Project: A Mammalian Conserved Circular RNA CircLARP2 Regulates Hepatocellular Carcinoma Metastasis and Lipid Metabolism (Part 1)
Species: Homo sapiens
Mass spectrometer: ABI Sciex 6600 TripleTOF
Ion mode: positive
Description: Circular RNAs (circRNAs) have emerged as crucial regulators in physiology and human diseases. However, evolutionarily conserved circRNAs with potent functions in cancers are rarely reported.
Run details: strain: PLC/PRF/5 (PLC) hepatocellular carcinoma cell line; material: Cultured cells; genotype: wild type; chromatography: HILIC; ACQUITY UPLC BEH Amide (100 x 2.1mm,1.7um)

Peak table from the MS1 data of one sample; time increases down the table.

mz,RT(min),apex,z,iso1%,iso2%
336.088,6.28,3.1e3,-,-,-
250.059,6.30,1.5e4,-,-,-
310.115,6.30,7.0e3,-,-,-
287.008,6.30,5.6e3,-,-,-
611.175,6.30,3.9e3,-,-,-
261.147,6.30,3.9e3,-,-,-
205.084,6.30,2.8e3,-,-,-
295.148,6.30,2.4e3,-,-,-
529.134,6.30,2.3e3,-,-,-
162.111,6.31,9.5e3,-,-,-
332.091,6.31,5.6e3,-,-,-
293.015,6.31,5.1e3,-,-,-
265.111,6.31,4.7e3,-,-,-
227.047,6.31,3.7e3,-,-,-
261.142,6.31,3.7e3,-,-,-
565.301,6.31,3.6e3,-,-,-
572.099,6.31,3.4e3,-,-,-
355.084,6.31,3.0e3,-,-,-
314.994,6.31,2.6e3,-,-,-
285.154,6.32,1.6e4,-,-,-
802.080,6.32,9.4e3,3,105,-
279.227,6.32,8.6e3,-,-,-
602.061,6.32,6.5e3,2,47,-
304.159,6.32,4.2e3,-,-,-
612.187,6.32,3.5e3,-,-,-
176.102,6.32,3.4e3,-,-,-
278.108,6.32,2.6e3,-,-,-
554.305,6.32,2.2e3,-,-,-
333.104,6.33,1.6e4,1,19,-
375.195,6.33,1.2e4,1,22,-
182.080,6.33,8.4e3,1,19,-
810.072,6.33,5.6e3,-,-,-
824.056,6.33,5.4e3,3,128,-
349.077,6.33,3.8e3,-,-,-
225.032,6.33,3.7e3,-,-,-
531.323,6.33,3.6e3,-,-,-
658.851,6.33,3.4e3,2,80,-
556.235,6.33,3.1e3,-,-,-
917.759,6.33,3.0e3,-,-,-
668.316,6.33,2.9e3,2,71,-
548.190,6.33,2.6e3,-,-,-
601.804,6.33,2.4e3,-,-,-
483.108,6.34,1.2e4,-,-,-
171.095,6.34,1.1e4,1,13,-
244.127,6.34,1.0e4,-,-,-
232.169,6.34,9.5e3,-,-,-
477.167,6.34,8.6e3,-,-,-
262.126,6.34,8.6e3,-,-,-
274.185,6.34,5.5e3,-,-,-
284.077,6.34,4.1e3,-,-,-
646.329,6.34,4.0e3,-,-,-
111.053,6.34,4.0e3,-,-,-
72.080,6.34,4.0e3,-,-,-
471.155,6.34,3.5e3,-,-,-
288.227,6.34,3.4e3,-,-,-
168.075,6.34,3.4e3,-,-,-
355.153,6.34,3.2e3,-,-,-
986.443,6.34,3.0e3,3,94,-
417.076,6.34,2.7e3,-,-,-
212.099,6.34,2.5e3,-,-,-
371.194,6.34,2.5e3,1,35,-
613.146,6.34,2.4e3,-,-,-
918.091,6.34,2.2e3,-,-,-
383.078,6.34,2.2e3,-,-,-
269.109,6.35,1.6e4,1,18,-
669.340,6.35,6.0e3,2,50,-
602.306,6.35,5.5e3,-,-,-
118.085,6.35,4.8e3,-,-,-
473.116,6.35,4.2e3,-,-,-
227.112,6.35,4.0e3,-,-,-
354.072,6.35,3.5e3,-,-,-
285.084,6.35,3.2e3,-,-,-
407.021,6.35,2.6e3,-,-,-
635.321,6.35,2.4e3,1,42,-
246.181,6.35,2.3e3,-,-,-
318.167,6.35,2.2e3,-,-,-
403.061,6.36,1.5e4,1,17,36
338.097,6.36,7.8e3,-,-,-
200.041,6.36,5.1e3,-,-,-
214.058,6.36,4.7e3,-,-,-
646.145,6.36,4.1e3,-,-,-
393.038,6.36,3.8e3,-,-,-
230.100,6.36,3.2e3,-,-,-
370.064,6.36,3.2e3,-,-,-
248.066,6.36,2.8e3,-,-,-
220.067,6.36,2.4e3,-,-,-
188.034,6.37,1.3e4,-,-,-
405.020,6.37,9.9e3,-,-,-
293.082,6.37,6.8e3,-,-,-
407.014,6.37,5.6e3,-,-,-
194.030,6.37,4.9e3,-,-,-
566.097,6.37,4.5e3,-,-,-
264.094,6.37,3.8e3,-,-,-
468.252,6.37,3.1e3,-,-,-
349.146,6.37,2.9e3,-,-,-
193.076,6.37,2.9e3,-,-,-
202.430,6.37,2.4e3,-,-,-
279.039,6.37,2.4e3,-,-,-
419.031,6.37,2.3e3,-,-,-
406.130,6.37,2.3e3,-,-,-
626.081,6.38,9.8e3,-,-,-
533.100,6.38,8.4e3,1,18,-
674.111,6.38,4.4e3,-,-,-
628.076,6.38,3.8e3,1,41,-
702.350,6.38,2.8e3,-,-,-
133.035,6.38,2.6e3,-,-,-
754.164,6.40,1.2e4,1,23,-
446.269,6.40,1.1e4,1,25,-
276.000,6.40,1.1e4,-,-,-
109.075,6.40,5.3e3,-,-,-
227.115,6.40,4.3e3,-,-,-
371.237,6.40,4.1e3,-,-,-
863.123,6.40,3.2e3,-,-,-
206.056,6.40,2.6e3,-,-,-
317.182,6.40,2.4e3,-,-,-
252.094,6.40,2.4e3,-,-,-
345.222,6.40,2.3e3,-,-,-
475.080,6.41,1.7e4,1,12,-
111.074,6.41,1.3e4,-,-,-
965.118,6.41,9.0e3,1,30,-
176.992,6.41,8.7e3,-,-,-
991.200,6.41,7.0e3,-,-,-
449.032,6.41,5.8e3,-,-,-
343.159,6.41,5.1e3,-,-,-
728.083,6.41,4.9e3,-,-,-
1003.083,6.41,4.4e3,-,-,-
766.044,6.41,4.0e3,-,-,-
770.136,6.41,3.9e3,-,-,-
686.068,6.41,3.2e3,-,-,-
923.106,6.41,3.0e3,1,42,56
385.252,6.41,2.8e3,-,-,-
1150.297,6.41,2.8e3,-,-,-
1007.173,6.41,2.5e3,-,-,-
431.117,6.42,1.5e4,1,12,-
93.043,6.42,1.1e4,-,-,-
617.261,6.42,1.1e4,1,31,-
453.098,6.42,8.8e3,1,12,-
712.114,6.42,8.6e3,-,-,-
702.904,6.42,5.7e3,2,85,-
949.144,6.42,5.5e3,1,38,-
690.135,6.42,3.8e3,-,-,-
315.163,6.42,3.5e3,-,-,-
62.059,6.42,3.1e3,-,-,-
98.984,6.42,2.7e3,-,-,-
173.020,6.42,2.6e3,-,-,-
981.089,6.42,2.4e3,-,-,-
491.053,6.42,2.4e3,-,-,-
451.024,6.42,2.4e3,-,-,-
582.118,6.42,2.3e3,-,-,-
405.207,6.43,1.4e4,1,20,-
341.143,6.43,6.2e3,1,20,-
229.118,6.43,3.3e3,-,-,-
618.262,6.43,2.7e3,-,-,-
385.127,6.45,4.1e3,-,-,-
696.857,6.46,6.1e3,-,-,-
370.100,6.46,5.0e3,-,-,-
435.207,6.46,4.8e3,1,21,-
361.137,6.46,3.8e3,-,-,-
271.038,6.46,3.0e3,-,-,-
457.188,6.46,2.7e3,-,-,-
340.061,6.47,1.3e4,-,-,-
227.031,6.47,3.1e3,-,-,-
437.076,6.47,2.3e3,-,-,-
803.411,6.48,3.2e3,1,45,-
381.077,6.50,1.3e4,1,18,-
658.063,6.50,6.6e3,1,24,-
132.076,6.51,8.1e3,-,-,-
680.046,6.51,2.4e3,-,-,-
250.055,6.51,2.4e3,-,-,-
697.359,6.52,5.5e3,2,47,-
383.164,6.52,4.6e3,-,-,-
457.140,6.52,4.0e3,1,26,-
283.040,6.53,3.7e3,-,-,-
602.358,6.53,3.7e3,1,31,-
566.098,6.53,2.2e3,1,33,52
200.040,6.55,5.5e3,-,-,-
276.154,6.55,4.8e3,-,-,-
367.116,6.55,4.2e3,-,-,-
338.340,6.55,3.2e3,-,-,-
401.212,6.56,1.0e4,1,29,-
405.021,6.56,2.9e3,-,-,-
216.014,6.56,2.8e3,-,-,-
138.102,6.57,2.6e3,-,-,-
519.764,6.57,2.4e3,2,70,-
190.070,6.58,1.8e4,-,-,-
265.085,6.58,1.1e4,-,-,-
172.060,6.58,1.1e4,-,-,-
176.091,6.58,1.0e4,-,-,-
255.063,6.58,6.5e3,-,-,-
602.295,6.58,4.4e3,-,-,-
248.112,6.58,3.7e3,-,-,-
287.064,6.60,2.5e3,-,-,-
251.075,6.60,2.4e3,-,-,-
602.287,6.61,5.0e3,2,56,-
602.539,6.61,5.0e3,2,52,-
701.867,6.61,3.9e3,2,100,-
602.039,6.61,3.8e3,-,-,-
291.066,6.61,3.5e3,-,-,-
809.718,6.61,2.5e3,3,126,-
294.048,6.62,2.2e3,-,-,-
722.323,6.63,4.8e3,2,66,-
626.359,6.63,3.3e3,-,-,-
420.199,6.63,2.7e3,-,-,-
1004.938,6.63,2.3e3,2,94,-
802.384,6.65,1.2e4,3,110,-
192.023,6.65,7.2e3,-,-,-
81.044,6.65,4.8e3,-,-,-
256.094,6.65,4.3e3,-,-,-
109.075,6.65,4.2e3,-,-,-
420.194,6.65,3.8e3,-,-,-
152.031,6.65,3.1e3,-,-,-
292.178,6.65,3.1e3,2,44,-
186.100,6.65,2.6e3,-,-,-
442.179,6.65,2.6e3,-,-,-
250.092,6.65,2.4e3,-,-,-
175.118,6.66,1.3e4,1,10,-
95.060,6.66,1.3e4,-,-,-
583.341,6.66,6.6e3,-,-,-
389.050,6.66,5.1e3,-,-,-
82.052,6.66,5.1e3,-,-,-
155.597,6.66,4.9e3,-,-,-
246.079,6.66,4.1e3,-,-,-
333.059,6.66,4.0e3,-,-,-
170.043,6.66,3.7e3,-,-,-
85.028,6.66,3.1e3,-,-,-
126.102,6.66,3.1e3,-,-,-
383.085,6.66,3.0e3,-,-,-
109.735,6.66,2.8e3,-,-,-
331.208,6.66,2.7e3,-,-,-
447.172,6.66,2.6e3,-,-,-
169.070,6.66,2.5e3,-,-,-
138.065,6.66,2.5e3,-,-,-
166.054,6.66,2.5e3,-,-,-
469.151,6.66,2.2e3,-,-,-
377.201,6.67,1.9e4,-,-,-
399.142,6.67,1.1e4,1,24,-
419.113,6.67,8.1e3,1,24,-
329.143,6.67,6.4e3,1,21,-
345.124,6.67,3.8e3,-,-,-
292.175,6.67,3.8e3,2,36,-
399.182,6.67,2.3e3,-,-,-
158.044,6.68,1.2e4,-,-,-
220.017,6.68,9.6e3,-,-,-
391.192,6.68,8.1e3,1,22,-
373.208,6.68,6.4e3,-,-,-
213.097,6.68,6.4e3,-,-,-
423.251,6.68,4.9e3,2,43,-
845.491,6.68,4.5e3,1,51,-
276.165,6.68,4.1e3,-,-,-
88.039,6.68,3.7e3,-,-,-
367.197,6.68,3.7e3,-,-,-
417.047,6.68,3.5e3,-,-,-
147.606,6.68,3.2e3,-,-,-
131.034,6.68,3.1e3,-,-,-
403.226,6.68,2.8e3,-,-,-
112.085,6.68,2.4e3,-,-,-
176.054,6.69,1.1e4,-,-,-
233.075,6.69,1.0e4,-,-,-
116.033,6.69,3.8e3,-,-,-
277.040,6.69,3.6e3,-,-,-
769.696,6.69,2.5e3,3,92,-
783.386,6.69,2.3e3,1,75,-
804.049,6.69,2.2e3,-,-,-
233.078,6.71,1.3e4,-,-,-
271.033,6.71,9.8e3,-,-,-
445.130,6.71,9.7e3,-,-,-
458.232,6.71,9.0e3,1,26,-
290.131,6.71,2.8e3,-,-,-
277.103,6.71,2.8e3,-,-,-
769.375,6.71,2.3e3,-,-,-
429.157,6.72,2.0e4,-,-,-
111.055,6.72,5.8e3,-,-,-
407.173,6.72,4.3e3,1,28,-
603.249,6.72,4.1e3,-,-,-
290.135,6.72,3.6e3,-,-,-
949.431,6.72,3.0e3,1,53,-
417.206,6.73,1.8e4,1,18,-
786.160,6.73,1.1e4,1,35,8
313.111,6.73,8.2e3,1,17,-
418.207,6.73,3.9e3,-,-,-
480.257,6.73,3.6e3,1,48,-
608.311,6.73,2.9e3,1,39,-
333.175,6.74,1.5e4,1,22,-
262.128,6.74,6.4e3,-,-,-
808.143,6.74,4.4e3,1,37,-
301.041,6.74,3.9e3,-,-,-
243.025,6.74,3.4e3,-,-,-
348.067,6.74,3.3e3,-,-,-
263.086,6.75,1.5e4,1,30,-
307.050,6.75,3.0e3,-,-,-
333.178,6.77,1.6e4,1,21,-
355.156,6.77,5.6e3,1,21,-
383.091,6.77,2.9e3,-,-,-
371.130,6.77,2.7e3,-,-,-
265.110,6.77,2.7e3,-,-,-
360.145,6.77,2.2e3,-,-,-
791.362,6.78,4.6e3,1,40,18
337.088,6.78,3.3e3,-,-,-
245.077,6.78,3.3e3,-,-,-
194.032,6.78,3.0e3,-,-,-
807.336,6.78,2.4e3,1,36,-
260.170,6.80,5.7e3,-,-,-
635.098,6.80,4.1e3,-,-,-
200.040,6.80,2.6e3,-,-,-
474.253,6.80,2.4e3,1,39,-
666.127,6.82,5.3e3,1,27,-
242.078,6.83,2.4e3,-,-,-
326.095,6.84,1.1e4,1,18,-
430.227,6.84,5.4e3,1,27,-
233.113,6.84,5.1e3,-,-,-
459.167,6.84,4.2e3,1,25,-
437.185,6.84,2.9e3,-,-,-
452.208,6.84,2.9e3,1,24,-
245.075,6.84,2.7e3,-,-,-
304.113,6.85,1.8e4,1,15,-
326.093,6.85,1.5e4,1,14,-
348.076,6.85,2.3e3,-,-,-
375.148,6.85,2.3e3,-,-,-
252.105,6.85,2.3e3,-,-,-
162.075,6.87,1.4e4,1,8,-
144.065,6.87,1.0e4,-,-,-
116.070,6.87,4.5e3,-,-,-
98.059,6.87,2.5e3,-,-,-
686.335,6.87,2.4e3,3,84,-
386.065,6.87,2.3e3,-,-,-
241.078,6.88,5.3e3,-,-,-
497.144,6.88,4.4e3,-,-,-
202.071,6.88,2.8e3,-,-,-
693.331,6.88,2.4e3,-,-,-
229.117,6.89,8.9e3,1,19,-
188.175,6.89,7.5e3,-,-,-
265.069,6.89,4.1e3,-,-,-
375.225,6.89,2.5e3,-,-,-
363.186,6.91,1.6e4,1,19,-
249.095,6.91,6.3e3,-,-,-
374.212,6.91,5.1e3,-,-,-
385.169,6.91,4.2e3,-,-,-
201.086,6.91,3.9e3,-,-,-
210.086,6.91,3.7e3,-,-,-
375.220,6.91,3.0e3,-,-,-
474.170,6.91,2.7e3,-,-,-
810.421,6.91,2.5e3,-,-,-
1039.490,6.91,2.4e3,2,112,-
560.215,6.91,2.4e3,-,-,-
488.240,6.91,2.2e3,-,-,-
399.035,6.92,6.9e3,-,-,-
401.139,6.92,2.6e3,-,-,-
686.004,6.92,2.3e3,1,60,-
415.006,6.92,2.2e3,-,-,-
415.142,6.93,1.5e4,1,18,-
431.115,6.93,8.1e3,1,18,-
171.094,6.93,4.0e3,-,-,-
276.164,6.93,3.7e3,-,-,-
421.015,6.93,3.0e3,-,-,-
261.036,6.93,2.7e3,-,-,-
612.067,6.93,2.3e3,-,-,-
274.066,6.94,6.6e3,1,13,-
452.093,6.94,2.5e3,-,-,-
695.342,6.94,2.4e3,1,42,-
289.160,6.94,2.4e3,-,-,-
331.109,6.96,8.9e3,1,17,-
261.144,6.96,6.5e3,-,-,-
348.175,6.96,4.1e3,2,42,-
527.154,6.96,2.5e3,-,-,-
365.106,6.96,2.5e3,-,-,-
389.176,6.97,8.7e3,-,-,-
347.084,6.97,7.0e3,1,17,16
309.127,6.97,4.5e3,-,-,-
347.082,6.98,6.6e3,1,18,17
471.223,6.98,2.7e3,-,-,-
205.087,6.98,2.3e3,-,-,-
516.186,7.00,3.5e3,-,-,-
260.052,7.01,1.4e4,1,9,-
282.035,7.01,8.0e3,-,-,-
447.217,7.01,6.9e3,1,27,-
662.325,7.01,4.5e3,2,68,-
242.042,7.01,4.4e3,-,-,-
460.239,7.01,3.5e3,1,21,-
673.813,7.01,2.9e3,2,121,-
310.172,7.01,2.8e3,-,-,-
417.204,7.01,2.5e3,-,-,-
304.016,7.01,2.4e3,-,-,-
271.090,7.02,2.0e4,1,13,-
231.096,7.02,1.9e4,-,-,-
120.065,7.02,1.3e4,-,-,-
486.177,7.02,8.0e3,-,-,-
417.266,7.02,4.9e3,1,23,-
173.020,7.02,3.8e3,-,-,-
423.171,7.02,3.4e3,-,-,-
502.149,7.02,3.3e3,-,-,-
106.049,7.02,3.2e3,-,-,-
232.079,7.02,3.2e3,-,-,-
293.070,7.02,3.0e3,-,-,-
233.112,7.02,2.8e3,-,-,-
445.151,7.04,1.0e4,-,-,-
666.995,7.04,6.4e3,1,50,-
287.063,7.04,5.2e3,-,-,-
461.124,7.04,4.6e3,-,-,-
419.185,7.04,3.7e3,-,-,-
691.830,7.04,3.5e3,2,74,-
